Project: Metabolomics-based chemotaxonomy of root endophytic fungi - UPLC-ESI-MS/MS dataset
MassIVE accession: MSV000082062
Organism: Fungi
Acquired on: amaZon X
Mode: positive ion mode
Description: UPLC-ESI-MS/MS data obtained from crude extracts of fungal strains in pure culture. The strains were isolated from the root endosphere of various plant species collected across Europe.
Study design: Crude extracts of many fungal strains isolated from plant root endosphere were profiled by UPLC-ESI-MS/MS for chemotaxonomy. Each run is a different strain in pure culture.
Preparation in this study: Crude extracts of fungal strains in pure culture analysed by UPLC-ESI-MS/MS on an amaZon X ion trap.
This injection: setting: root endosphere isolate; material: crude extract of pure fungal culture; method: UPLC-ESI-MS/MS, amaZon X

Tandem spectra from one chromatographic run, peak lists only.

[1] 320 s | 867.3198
380.2412	4
412.3051	35
413.3448	9
414.2863	10
574.3647	4
720.3927	100
721.3572	53
722.3545	55
723.3330	16
850.4323	28

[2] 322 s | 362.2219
171.0269	10
187.1289	10
197.0522	8
215.0626	16
233.0318	14
247.0468	17
261.9644	14
269.0529	10
281.8683	7
285.1110	25
295.0396	8
296.2845	8
299.0046	15
301.1780	9
302.0593	8
306.0519	11
307.9909	8
309.7724	7
315.8863	32
316.3932	9
318.1119	12
319.0052	51
319.1401	13
325.2401	8
325.7909	14
326.2142	41
327.1065	16
334.1260	16
335.1162	8
341.2666	9
342.2761	18
343.0265	39
343.2177	7
344.0671	100
345.1327	64
355.0640	17

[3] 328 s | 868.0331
378.3050	12
396.3163	4
414.3108	24
415.3212	5
576.3308	5
720.3870	3
722.4150	100
723.3723	47
724.4006	8
850.4343	14
851.4324	5
866.4384	5

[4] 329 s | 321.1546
261.0525	100
262.0331	15
263.0102	6
301.0096	78
302.0303	14
303.0162	4
304.0429	8

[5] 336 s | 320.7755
261.0449	100
263.0500	3
272.0154	9
274.0698	3
275.1688	6
276.9871	4
283.0637	5
291.0670	5
292.9589	3
301.0370	87
301.9986	21
303.0146	7
304.0213	14
305.0741	5

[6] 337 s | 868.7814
378.2977	9
379.3650	3
396.3120	8
398.2830	6
414.3005	25
415.2999	7
416.3636	16
560.3561	5
578.3240	4
704.4279	4
705.3900	4
706.3960	12
707.3361	3
720.3680	3
722.4095	100
723.3994	45
724.3852	76
850.4599	26
851.4670	14
852.4695	6
866.4470	34

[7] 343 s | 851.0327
364.2834	33
365.3354	7
378.2539	17
379.2974	19
380.2983	16
394.2618	5
396.2937	22
397.3488	6
398.3352	10
688.2719	5
704.3915	100
705.3638	57
706.4297	63
707.3934	4
727.5219	3
788.0619	3
803.7396	3
824.2339	4
834.3738	4
835.5020	4
848.4277	16

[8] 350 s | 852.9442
398.2770	22
399.3167	4
706.3894	100
707.3758	48
708.4085	9

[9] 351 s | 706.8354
380.2708	3
398.3218	67
399.2707	8
560.3004	100
561.2985	31
561.4135	4
562.3138	7

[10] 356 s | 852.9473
398.3228	24
399.3123	7
560.3477	4
706.3978	100
707.3582	49
708.3915	14

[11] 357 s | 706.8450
380.2915	6
381.2944	5
398.3120	53
399.1430	4
399.3512	9
560.3153	100
561.3513	34
562.3041	7

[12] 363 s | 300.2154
240.0839	5
241.0311	21
242.0282	8
256.0651	8
256.9697	6
271.0352	100
272.0214	24
